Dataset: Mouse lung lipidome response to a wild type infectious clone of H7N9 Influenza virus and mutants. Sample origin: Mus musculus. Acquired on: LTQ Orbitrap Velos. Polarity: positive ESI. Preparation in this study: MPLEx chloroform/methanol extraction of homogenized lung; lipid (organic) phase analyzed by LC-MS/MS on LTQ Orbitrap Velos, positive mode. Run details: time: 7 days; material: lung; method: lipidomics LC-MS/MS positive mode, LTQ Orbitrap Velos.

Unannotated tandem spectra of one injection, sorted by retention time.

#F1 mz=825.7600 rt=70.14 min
<Mz>523.5471 524.5504 525.5947 526.5333 549.5568 550.5656 551.5422 552.5580 553.5681 554.6271 577.6403 578.5687 579.5905 580.6109 581.5974 807.7242 808.8113</Mz>
<i>0.056 0.201 0.299 0.256 0.093 0.477 1.000 0.977 0.436 0.314 0.028 0.178 0.315 0.331 0.024 0.041 0.197</i>

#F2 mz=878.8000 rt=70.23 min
<Mz>574.7156 575.7467 576.6013 577.5816 578.5637 579.5641 580.5599 581.5936 597.5428 599.5203 601.5898 602.6118 603.5803 604.5847 605.5701 606.5656 607.5853 621.6066 622.5934 623.5848 625.3917 843.8339 860.8718 861.8488</Mz>
<i>0.023 0.067 0.213 0.570 0.860 0.754 0.409 0.264 0.199 0.111 0.045 0.139 0.423 0.709 0.669 0.182 0.097 0.031 0.044 0.181 0.023 0.126 0.063 1.000</i>

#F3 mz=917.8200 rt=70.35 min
<Mz>601.5905 602.6075 603.6633 604.6870 615.5742 616.7343 617.5605 618.5684 619.5654 620.5618 635.6799 644.5933 661.6766 774.7031 882.8190 899.7866 900.8234</Mz>
<i>0.148 0.258 0.118 0.168 0.028 0.045 0.397 1.000 0.152 0.235 0.023 0.024 0.026 0.025 0.344 0.047 0.579</i>

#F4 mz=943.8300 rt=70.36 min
<Mz>269.1732 367.4014 393.4120 539.6541 553.6012 568.6777 573.5663 577.7290 578.7203 579.6474 590.6364 601.8062 604.6610 611.4390 628.5298 635.7000 642.8810 644.7178 645.6644 661.6614 663.6904 684.6160 687.7065 729.6307 800.4868 826.0070 857.8663 868.9899 883.0442 884.0364 884.9059 898.9637 901.0548 908.5897 925.9080 926.8024</Mz>
<i>0.085 0.097 0.153 0.081 0.083 0.080 0.149 0.258 0.112 0.100 0.082 0.303 0.214 0.153 0.109 0.109 0.101 0.111 0.236 0.160 0.107 0.089 0.383 0.081 0.145 0.173 0.134 0.168 0.119 0.103 0.093 0.172 0.120 0.267 1.000 0.771</i>

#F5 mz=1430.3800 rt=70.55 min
<Mz>341.1598 355.2157 356.0802 371.2010 430.1426 431.2990 432.0486 504.3742 506.4055 507.2614 509.1097 1413.0100</Mz>
<i>0.240 0.169 0.325 0.774 1.000 0.724 0.568 0.359 0.071 0.422 0.299 0.567</i>

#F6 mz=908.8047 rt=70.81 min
<Mz>109.1001 195.0814 221.0854 228.1061 254.3027 264.1791 265.2543 266.2578 311.2361 359.0312 386.4707 405.1993 432.0668 494.8028 581.7535 603.5334 604.5378 625.5125 626.5203 885.7896</Mz>
<i>0.085 0.079 0.088 0.081 0.071 0.075 0.109 0.102 0.121 0.101 0.086 0.064 0.078 0.078 0.084 0.469 0.659 0.329 1.000 0.072</i>

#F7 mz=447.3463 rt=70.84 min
<Mz>99.0930 141.0721 148.9747 289.0897 307.1475 431.0753</Mz>
<i>0.155 0.637 0.053 1.000 0.288 0.106</i>

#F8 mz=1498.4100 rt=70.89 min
<Mz>325.0037 326.9349 339.0557 341.0726 355.1469 355.9126 369.0673 401.0807 415.0996 415.8973 429.1304 503.1946 799.3176 1021.4124 1185.3228 1243.0745 1438.0629 1464.2367 1465.2954</Mz>
<i>0.177 0.144 0.076 0.186 0.610 0.055 0.073 0.052 0.041 0.038 1.000 0.411 0.032 0.041 0.028 0.041 0.049 0.052 0.045</i>

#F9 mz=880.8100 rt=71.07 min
<Mz>576.6242 577.5238 578.5991 579.6005 580.5968 581.5624 582.5631 583.6078 597.6012 599.5562 601.5945 603.6008 604.6263 605.6193 606.5957 607.6176 608.6005 625.6241 862.8269 863.9052</Mz>
<i>0.058 0.179 0.422 0.794 1.000 0.667 0.153 0.065 0.040 0.171 0.031 0.047 0.150 0.376 0.585 0.436 0.039 0.170 0.040 0.342</i>

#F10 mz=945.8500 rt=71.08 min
<Mz>501.2735 510.5080 577.6530 578.7195 579.6686 601.6445 603.6823 604.6377 615.7174 616.6927 617.8483 618.7493 619.6471 623.6920 631.5740 639.7070 641.7590 645.6128 646.7190 647.6747 648.6874 662.6072 663.8264 676.7870 687.5737 689.8356 705.6370 834.8665 864.9075 885.9424 886.9294 901.0305 910.2595 912.0328 927.8685 929.0349</Mz>
<i>0.123 0.124 0.144 0.280 0.133 0.211 0.338 0.549 0.204 0.131 0.330 0.333 0.124 0.172 0.205 0.194 0.193 0.177 0.330 0.164 0.180 0.143 0.534 0.097 0.117 0.223 0.106 0.126 0.101 0.105 0.221 0.336 0.133 0.153 1.000 0.613</i>

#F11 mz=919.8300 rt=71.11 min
<Mz>233.1016 343.1739 478.4610 563.6134 577.8131 578.5483 581.7358 590.8682 592.6503 599.5809 601.7927 602.7114 603.5822 604.6459 605.6392 606.6229 617.7263 618.6234 619.6780 620.5532 622.0168 622.7324 623.6154 635.7581 637.6470 649.6320 650.5167 663.5365 664.2183 700.4288 776.6484 780.8885 877.8970 884.8280 901.7798 902.9078</Mz>
<i>0.040 0.039 0.046 0.071 0.039 0.091 0.046 0.091 0.093 0.043 0.097 0.057 0.279 0.328 0.067 0.181 0.179 0.265 0.466 1.000 0.065 0.088 0.048 0.061 0.180 0.038 0.037 0.068 0.050 0.052 0.054 0.069 0.046 0.596 0.339 0.735</i>

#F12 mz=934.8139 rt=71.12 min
<Mz>493.4937 509.4107 575.7282 589.6465 601.5415 602.9138 603.5555 605.5676 607.6210 613.4718 615.5533 617.6083 619.5383 621.7188 623.5601 624.5857 625.8048 626.6753 627.7372 629.6256 630.6908 633.5750 635.5712 649.5905 650.5492 651.5177 652.5868 653.6110 654.6385 678.6904 787.6869 875.0253 881.8571 899.9392 916.8815 917.9521</Mz>
<i>0.035 0.052 0.044 0.125 0.198 0.029 0.112 0.069 0.063 0.035 0.099 0.247 1.000 0.121 0.130 0.419 0.077 0.097 0.030 0.036 0.077 0.233 0.687 0.038 0.064 0.224 0.514 0.127 0.321 0.088 0.028 0.029 0.126 0.289 0.193 0.759</i>

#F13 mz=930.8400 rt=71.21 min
<Mz>601.5741 602.5537 603.5510 604.5520 605.6418 606.6699 607.6794 628.6080 629.5856 630.5741 631.5864 632.6243 633.5935 656.6237 657.6277 895.8822 913.7905 914.8464</Mz>
<i>0.050 0.136 0.162 0.070 0.113 0.051 0.042 0.060 0.165 0.271 0.379 0.117 0.131 0.023 0.033 0.105 1.000 0.021</i>

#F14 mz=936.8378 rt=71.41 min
<Mz>311.3055 312.2619 341.3447 563.7030 577.5177 589.6497 591.5684 593.4956 603.7300 605.7356 606.6569 607.5728 608.7002 617.5760 621.6772 624.5961 629.6766 635.7367 637.6587 639.7286 649.3218 650.6295 651.6541 652.5887 653.6185 654.6430 655.7963 657.6619 678.6812 679.6968 680.7260 692.6105 883.8834 901.9761 918.9623 919.9958</Mz>
<i>0.082 0.067 0.063 0.030 0.031 0.127 0.050 0.034 0.083 0.036 0.031 0.096 0.198 0.088 0.079 0.029 0.062 0.034 0.063 0.028 0.028 0.068 0.253 0.339 0.125 0.183 0.029 0.031 0.039 0.084 0.135 0.024 0.044 0.061 0.277 1.000</i>

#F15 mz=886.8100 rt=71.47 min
<Mz>528.5294 537.6525 538.5135 539.5618 563.6639 564.6172 565.5749 580.6205 585.6205 586.8066 587.5527 589.6523 600.8425 601.5687 602.5484 603.5553 604.5950 612.6498 613.5979 627.5756 628.6733 629.6393 630.5652 841.9695 851.9125 867.9663 868.8536 869.8538</Mz>
<i>0.024 0.065 0.059 0.057 0.070 0.267 0.226 0.025 0.020 0.041 0.189 0.146 0.023 0.229 0.202 0.130 0.137 0.022 0.047 0.025 0.062 0.054 0.059 0.020 0.026 0.033 0.194 1.000</i>

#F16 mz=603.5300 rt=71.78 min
<Mz>135.0811 137.1562 149.0948 151.1236 163.1391 165.1417 177.1250 191.1164 245.1994 247.2262 263.2361 265.2444 266.0215 267.3107 303.2832 319.3014 321.2521 323.2820 339.2959 341.3395 511.5484 529.5460 547.5454 585.5913</Mz>
<i>0.091 0.024 0.069 0.046 0.055 0.044 0.032 0.023 0.030 0.233 0.079 1.000 0.025 0.027 0.026 0.123 0.210 0.023 0.297 0.053 0.028 0.203 0.053 0.024</i>

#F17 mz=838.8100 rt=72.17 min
<Mz>100.1126 100.1260 134.8319 146.1510 181.8652 184.0734 190.0976 198.2017 244.0292 289.7181 300.7434 345.3408 389.8271 551.5093 565.5170 571.2872 651.1608 655.6188 662.1141 773.5306</Mz>
<i>0.086 0.060 0.058 0.046 0.054 1.000 0.050 0.051 0.054 0.062 0.053 0.052 0.057 0.086 0.115 0.063 0.062 0.192 0.052 0.088</i>

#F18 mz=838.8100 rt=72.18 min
<Mz>184.0452 500.3770 537.6071 538.5618 539.5963 551.6118 552.5470 553.6151 563.6547 564.6321 565.5938 566.6467 578.6954 579.6243 581.1470 593.5038 621.5641 653.7001 741.1466 747.8618 761.6909 762.6847 778.7095 779.7725 780.7181 791.6709 792.8610 802.9379 803.7845 819.8903 820.8992 821.9279</Mz>
<i>0.055 0.023 0.439 0.406 0.291 0.168 0.058 0.086 0.210 0.714 1.000 0.030 0.033 0.115 0.026 0.080 0.024 0.333 0.026 0.025 0.060 0.021 0.100 0.276 0.082 0.160 0.022 0.031 0.060 0.028 0.386 0.946</i>

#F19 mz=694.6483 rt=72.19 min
<Mz>259.2293 294.2260 309.2396 311.3462 327.3310 335.2784 369.4275 370.4228 371.3643 385.3707 414.4905 429.2819 492.4800 493.8121 505.3481 551.4826 564.3533 577.5632 583.4943 591.7674 595.6711 613.3904 618.5408 625.7790 631.5029 634.2814 635.3457 636.6320 648.6787 649.5062 658.6652 659.6577 676.5361 677.6565 685.3046 686.0660</Mz>
<i>0.058 0.064 0.060 0.064 0.062 0.048 0.365 0.713 0.618 0.095 0.066 0.097 0.074 0.074 0.060 0.077 0.055 0.209 0.086 0.105 0.059 0.047 0.075 0.046 0.430 0.053 0.081 0.193 0.102 0.382 0.088 0.095 1.000 0.626 0.086 0.089</i>

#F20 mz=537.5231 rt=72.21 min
<Mz>113.0115 123.1045 155.1805 169.1988 183.1628 225.1747 239.2314 257.2703 263.2248 281.2274 282.1039 283.1469 297.3050 503.2869 504.1797 505.1805 520.0549 521.1624</Mz>
<i>0.042 0.038 0.082 0.082 0.034 0.134 0.052 0.021 0.106 0.425 0.113 0.024 0.117 0.028 0.236 0.048 1.000 0.127</i>

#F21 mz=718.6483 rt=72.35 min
<Mz>100.1119 110.9367 134.0620 156.8130 166.9116 168.1303 177.9680 184.0734 230.1023 278.1622 285.0861 357.2870 585.9751 657.4627</Mz>
<i>0.089 0.060 0.056 0.053 0.066 0.052 0.050 1.000 0.064 0.055 0.061 0.065 0.057 0.065</i>

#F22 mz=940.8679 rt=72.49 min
<Mz>315.2989 586.8684 591.6597 599.7572 600.5337 619.6722 620.7637 627.6401 628.6980 629.6458 630.6359 636.6600 639.5529 641.9330 643.6622 646.5627 653.6840 654.6630 655.6437 656.6073 657.6961 658.8372 660.6653 681.6316 682.7133 763.7725 799.8763 827.8774 852.8145 881.0848 894.8658 903.9343 905.1737 913.0751 923.0405 924.0055</Mz>
<i>0.036 0.034 0.067 0.046 0.057 0.048 0.040 0.046 0.042 0.059 0.032 0.052 0.064 0.067 0.065 0.037 0.059 0.062 0.134 0.148 0.032 0.052 0.077 0.043 0.045 0.057 0.046 0.035 0.049 0.078 0.038 0.032 0.038 0.046 0.512 1.000</i>

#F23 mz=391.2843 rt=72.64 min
<Mz>113.0720 148.9614 166.9605 233.1246 261.0035 279.1415 373.2995</Mz>
<i>0.316 0.906 0.237 0.020 0.189 1.000 0.126</i>

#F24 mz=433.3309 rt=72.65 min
<Mz>85.1180 99.0828 127.0520 141.0411 148.9854 208.8939 210.8913 275.0684 287.9301 289.0896 293.1447 307.1519 318.9040 320.9135 322.9099 323.8822 373.2898 375.3481 414.3905 415.3719 416.3272</Mz>
<i>0.337 0.130 0.611 0.617 0.190 0.027 0.047 1.000 0.034 0.957 0.218 0.232 0.033 0.345 0.282 0.022 0.020 0.020 0.027 0.146 0.026</i>

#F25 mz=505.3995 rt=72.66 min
<Mz>123.1043 149.0644 155.0838 197.1564 221.0548 235.2675 281.1639 282.0674 283.1295 284.0716 321.2513 329.2265 341.3862 343.3395 351.2257 365.3785 375.1876 393.3869 406.3739 417.1456 421.4634 429.4098 431.3918 445.3455 447.3006 449.4476 459.5589 460.3640 463.4251 469.4394 470.4725 486.6782 487.4855 488.4926 489.2191 496.9185</Mz>
<i>0.038 0.047 0.025 0.045 0.034 0.029 0.087 0.056 0.182 0.025 0.037 0.026 0.048 0.033 0.041 0.030 0.028 0.034 0.031 0.102 0.028 0.062 0.051 0.119 0.102 0.070 0.048 0.092 0.027 0.161 0.034 0.057 1.000 0.252 0.049 0.042</i>

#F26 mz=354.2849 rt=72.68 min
<Mz>103.0423 175.0398 337.2739</Mz>
<i>1.000 0.675 0.292</i>

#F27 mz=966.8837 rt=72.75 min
<Mz>94.0133 118.0753 148.0092 273.8666 287.0645 325.2934 525.2298 726.2292 889.5205 939.6017</Mz>
<i>0.670 0.891 0.807 0.868 0.735 0.792 0.899 1.000 0.871 0.897</i>

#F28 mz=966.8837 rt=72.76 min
<Mz>599.5443 600.6124 602.7047 605.6467 606.5410 617.6669 619.6393 626.6423 627.9171 628.6219 651.6357 653.6362 655.5889 656.7073 662.7026 665.5168 681.8025 682.7416 683.7036 684.7342 686.7891 709.6902 710.8148 779.1841 850.8828 867.8669 902.9814 907.0177 908.9282 921.9170 925.3107 931.1062 931.9012 938.0585 948.9478 949.9126</Mz>
<i>0.062 0.261 0.049 0.055 0.044 0.039 0.072 0.042 0.079 0.142 0.046 0.077 0.041 0.118 0.062 0.046 0.183 0.192 0.224 0.395 0.061 0.140 0.184 0.093 0.041 0.053 0.042 0.079 0.047 0.070 0.052 0.074 0.048 0.048 1.000 0.843</i>

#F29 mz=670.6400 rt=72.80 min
<Mz>179.2079 283.2538 303.3011 312.3479 352.3399 369.3994 371.4270 388.3893 414.1338 423.2636 429.2509 440.3332 475.4197 476.8203 482.3727 483.3644 488.2298 523.9291 535.6860 550.4860 553.8160 557.9003 583.4334 589.7538 592.7908 595.6111 607.3736 610.6071 612.5121 613.2412 634.5662 635.6094 642.5376 652.6701 653.6521 654.6472</Mz>
<i>0.049 0.046 0.075 0.072 0.065 0.231 0.308 0.050 0.066 0.063 0.115 0.045 0.056 0.050 0.083 0.151 0.055 0.119 0.045 0.046 0.086 0.056 0.065 0.099 0.052 0.047 0.101 0.118 0.062 0.044 0.098 0.163 0.081 1.000 0.409 0.045</i>

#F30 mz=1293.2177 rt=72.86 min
<Mz>361.2751 415.4471 612.6427 622.3961 626.5659 773.6973 829.7349 921.8257 1007.6882 1042.0005 1057.7473 1059.9066 1082.1718 1103.1655 1107.2450 1119.3206 1137.3225 1155.9055 1163.4967 1176.4806 1178.1576 1180.2527 1221.3342 1231.5013 1233.4777 1234.4011 1243.0364 1247.4033 1248.7500 1249.3960 1257.5253 1264.4058 1265.5763 1274.3768 1275.4918 1277.3264</Mz>
<i>0.131 0.127 0.158 0.112 0.144 0.078 0.093 0.123 0.138 0.162 0.131 0.131 0.686 0.253 0.064 0.089 0.152 0.180 0.117 0.194 0.082 0.106 0.133 0.078 0.390 0.168 0.185 0.105 0.082 0.227 0.270 0.485 0.174 0.111 1.000 0.098</i>
